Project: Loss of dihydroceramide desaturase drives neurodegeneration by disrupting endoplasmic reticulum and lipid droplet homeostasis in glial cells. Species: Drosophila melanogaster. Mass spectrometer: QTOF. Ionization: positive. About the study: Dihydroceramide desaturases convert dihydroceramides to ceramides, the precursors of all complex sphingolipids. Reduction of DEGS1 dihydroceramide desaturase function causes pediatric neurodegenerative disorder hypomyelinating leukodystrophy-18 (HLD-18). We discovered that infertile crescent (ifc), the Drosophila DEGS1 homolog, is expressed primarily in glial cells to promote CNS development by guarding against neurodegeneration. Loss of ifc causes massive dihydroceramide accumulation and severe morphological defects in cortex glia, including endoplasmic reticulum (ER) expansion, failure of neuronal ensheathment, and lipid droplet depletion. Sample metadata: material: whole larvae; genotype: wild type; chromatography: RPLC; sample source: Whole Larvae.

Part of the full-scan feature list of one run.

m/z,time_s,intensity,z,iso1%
369.257,188,4.3e3,-,-
346.224,188,2.6e3,-,-
368.254,188,1.7e3,-,-
439.213,189,1.5e3,-,-
136.062,189,1.5e3,-,-
355.243,189,3.0e3,-,-
478.322,191,2.1e3,-,-
299.305,191,3.9e3,1,24
536.415,191,3.2e3,1,37
502.315,191,1.4e3,-,-
414.296,192,8.8e3,-,-
415.316,192,7.6e3,1,26
430.336,192,3.4e3,-,-
522.400,192,2.8e3,1,34
445.291,192,2.6e3,1,25
479.330,192,1.5e3,-,-
59.060,192,2.9e3,-,-
298.347,192,2.5e3,-,-
109.101,192,2.2e3,-,-
473.252,192,1.9e3,-,-
730.149,193,3.6e3,1,24
752.133,193,3.6e3,1,32
435.296,193,2.3e3,1,32
95.086,193,2.2e3,-,-
97.064,193,1.8e3,-,-
755.441,193,1.7e3,1,48
746.118,193,1.4e3,-,-
487.338,193,1.3e3,-,-
952.538,193,1.3e3,-,-
749.434,193,8.9e3,1,48
579.293,193,7.2e3,1,30
191.180,193,7.0e3,1,17
537.317,193,5.1e3,1,31
85.028,193,5.0e3,-,-
554.187,193,4.7e3,1,34
576.169,193,3.8e3,1,28
310.238,193,2.2e3,-,-
135.117,193,2.1e3,-,-
107.086,193,1.9e3,-,-
93.070,193,1.8e3,-,-
81.070,193,1.6e3,-,-
592.139,193,1.6e3,-,-
768.102,193,1.5e3,-,-
774.113,193,1.4e3,1,43
77.039,193,1.4e3,-,-
209.190,194,6.8e3,1,17
338.233,194,3.4e3,1,30
121.101,194,3.2e3,-,-
928.094,194,2.1e3,1,34
950.077,194,1.6e3,-,-
417.299,194,1.3e3,-,-
313.238,194,8.7e3,1,26
344.243,194,4.4e3,1,23
619.285,194,4.1e3,1,30
482.309,194,2.7e3,1,35
366.225,194,1.5e3,-,-
396.311,195,5.3e3,1,36
721.460,195,1.9e3,1,47
522.283,195,1.4e3,-,-
155.129,196,4.5e3,-,-
316.321,198,2.3e3,1,25
268.264,200,6.3e3,1,24
113.070,200,1.3e3,-,-
518.324,201,6.2e3,1,39
228.269,201,3.5e3,-,-
528.899,202,2.0e3,-,-
426.261,202,1.5e3,-,-
1016.689,203,1.4e3,-,-
792.783,203,1.5e3,-,-
566.847,203,1.4e3,-,-
412.865,204,2.3e3,-,-
242.284,204,2.1e3,-,-
157.081,204,1.7e3,-,-
244.227,204,1.5e3,-,-
314.305,205,1.9e3,1,29
395.256,205,1.8e3,-,-
580.296,207,1.4e3,-,-
176.122,207,1.4e3,-,-
490.291,208,2.0e3,1,40
597.303,208,3.0e3,1,35
619.285,208,1.8e3,1,27
258.279,208,1.4e3,-,-
579.293,209,5.1e3,-,-
346.223,209,1.9e3,-,-
390.265,209,1.9e3,1,35
113.064,209,1.8e3,-,-
382.259,209,1.7e3,-,-
404.239,210,1.4e3,-,-
455.385,211,2.2e3,1,45
357.275,212,3.2e3,-,-
339.253,213,2.8e3,-,-
379.256,213,2.2e3,-,-
343.259,215,1.9e3,-,-
149.024,215,1.5e3,-,-
158.961,215,6.1e3,-,-
91.054,215,1.8e3,-,-
796.541,216,2.2e3,1,55
85.076,217,3.0e3,-,-
726.843,217,2.0e3,-,-
316.321,217,1.5e3,-,-
367.244,218,2.2e3,-,-
200.201,218,1.7e3,-,-
123.091,218,1.6e3,-,-
482.324,218,1.5e3,-,-
752.515,219,3.0e3,1,45
399.391,219,1.5e3,-,-
144.982,220,1.9e3,-,-
369.257,220,5.3e3,-,-
386.327,221,8.7e3,1,31
383.204,221,2.6e3,-,-
431.348,221,1.6e3,-,-
490.337,221,1.6e3,1,36
88.040,221,1.5e3,-,-
134.045,221,4.9e3,-,-
388.281,221,3.5e3,1,24
390.265,221,3.0e3,1,28
326.233,222,1.8e3,-,-
382.199,222,8.7e3,-,-
445.364,222,5.4e3,1,31
452.277,223,9.6e3,1,29
708.489,223,5.4e3,-,-
311.258,223,1.7e3,-,-
352.935,224,8.8e3,-,-
341.227,224,1.4e3,-,-
267.172,225,3.1e3,-,-
340.231,225,1.4e3,-,-
946.767,226,1.8e3,-,-
418.307,227,5.0e3,1,40
98.984,227,3.3e3,-,-
368.292,227,2.3e3,-,-
354.277,227,1.4e3,-,-
664.463,228,6.5e3,1,38
516.307,228,4.4e3,1,30
786.773,228,1.4e3,-,-
258.279,228,3.1e3,-,-
383.363,228,1.3e3,1,37
131.962,229,1.5e3,-,-
318.300,229,1.3e3,-,-
370.259,230,4.3e3,1,26
497.434,230,2.4e3,1,32
468.389,230,1.4e3,-,-
483.419,231,1.5e3,1,37
620.437,231,7.8e3,1,34
572.860,231,4.0e3,-,-
392.241,231,2.0e3,-,-
748.823,232,2.7e3,-,-
588.829,232,1.8e3,-,-
550.879,233,4.8e3,-,-
374.915,233,5.8e3,-,-
170.118,233,1.5e3,-,-
354.245,235,1.6e3,-,-
576.410,236,8.5e3,1,35
148.061,237,3.4e3,-,-
482.324,237,3.3e3,1,34
473.322,237,1.6e3,-,-
737.492,237,4.2e3,1,36
411.358,237,1.5e3,-,-
402.296,238,8.6e3,1,24
431.348,238,4.7e3,1,28
417.332,238,3.2e3,1,30
102.056,238,1.8e3,-,-
578.185,238,1.4e3,-,-
445.364,238,5.5e3,1,30
149.023,238,5.1e3,1,12
311.258,239,2.0e3,-,-
279.159,239,2.7e3,-,-
650.222,240,1.6e3,1,27
532.384,240,8.9e3,1,34
474.260,240,2.1e3,1,33
500.371,241,3.1e3,1,31
399.251,241,4.5e3,1,26
486.355,241,1.5e3,1,28
770.804,242,2.1e3,-,-
136.075,245,1.7e3,-,-
370.260,246,2.2e3,-,-
105.954,247,6.1e3,-,-
368.261,247,1.5e3,-,-
924.787,247,1.5e3,-,-
343.258,249,1.3e3,-,-
444.332,249,8.6e3,1,30
502.317,249,2.2e3,1,33
127.073,250,4.4e3,-,-
478.293,252,7.8e3,-,-
573.303,252,3.3e3,1,29
555.293,252,7.5e3,1,30
142.118,253,2.2e3,-,-
595.285,253,2.0e3,1,27
113.081,253,1.5e3,-,-
400.306,253,5.3e3,1,26
355.242,253,3.7e3,-,-
479.296,253,2.0e3,1,26
482.324,254,7.8e3,1,28
599.319,255,7.3e3,1,35
621.300,255,3.5e3,1,38
581.308,255,5.9e3,1,34
542.323,256,1.4e3,1,48
498.283,257,1.6e3,1,43
524.298,257,8.7e3,1,32
371.199,257,4.0e3,1,33
508.340,257,1.6e3,-,-
